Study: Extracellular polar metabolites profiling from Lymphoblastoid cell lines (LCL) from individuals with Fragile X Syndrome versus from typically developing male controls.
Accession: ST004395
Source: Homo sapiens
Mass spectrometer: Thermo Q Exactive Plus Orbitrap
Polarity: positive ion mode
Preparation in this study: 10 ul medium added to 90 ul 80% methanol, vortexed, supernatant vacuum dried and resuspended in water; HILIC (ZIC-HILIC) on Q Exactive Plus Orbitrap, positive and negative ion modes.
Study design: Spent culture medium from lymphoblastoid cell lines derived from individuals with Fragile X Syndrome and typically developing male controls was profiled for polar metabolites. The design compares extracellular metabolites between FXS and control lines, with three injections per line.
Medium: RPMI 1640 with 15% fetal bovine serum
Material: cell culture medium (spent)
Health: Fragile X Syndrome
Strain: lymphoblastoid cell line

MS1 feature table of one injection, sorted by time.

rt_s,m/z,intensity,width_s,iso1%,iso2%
901,133.101,2.9e4,47,-,-
901,227.164,2.5e4,42,-,-
901,179.091,2.4e4,26,-,-
902,153.077,2.9e4,12,-,-
902,188.107,2.8e4,56,-,-
902,100.025,2.4e4,15,-,-
902,220.206,2.4e4,41,-,-
904,74.077,2.1e4,32,-,-
905,219.989,2.6e4,9,-,-
905,138.103,2.6e4,23,-,-
905,114.105,2.4e4,23,-,-
905,304.137,2.2e4,19,-,-
905,117.074,2.0e4,13,-,-
908,124.041,1.5e5,19,-,-
908,130.154,4.7e4,23,-,-
908,194.154,2.7e4,22,-,-
910,89.073,3.6e4,23,-,-
910,232.169,2.8e4,19,-,-
910,188.005,2.5e4,26,-,-
911,206.139,3.4e4,34,-,-
911,183.102,2.3e4,16,-,-
913,236.149,2.8e4,67,-,-
913,164.128,2.3e4,13,-,-
914,120.102,3.2e4,63,-,-
914,137.082,2.6e4,35,-,-
916,160.181,3.7e4,86,-,-
917,190.050,3.3e4,50,-,-
917,124.059,3.0e4,72,-,-
917,184.133,3.0e4,28,-,-
917,220.894,2.8e4,38,-,-
917,75.103,2.8e4,89,-,-
917,188.092,2.8e4,31,-,-
917,160.133,2.3e4,6,-,-
917,194.905,2.2e4,10,-,-
919,242.879,2.9e4,67,-,-
919,129.139,2.8e4,15,-,-
919,84.064,2.5e4,25,-,-
919,172.112,2.4e4,7,-,-
919,74.117,2.4e4,13,-,-
919,610.183,2.3e4,10,-,-
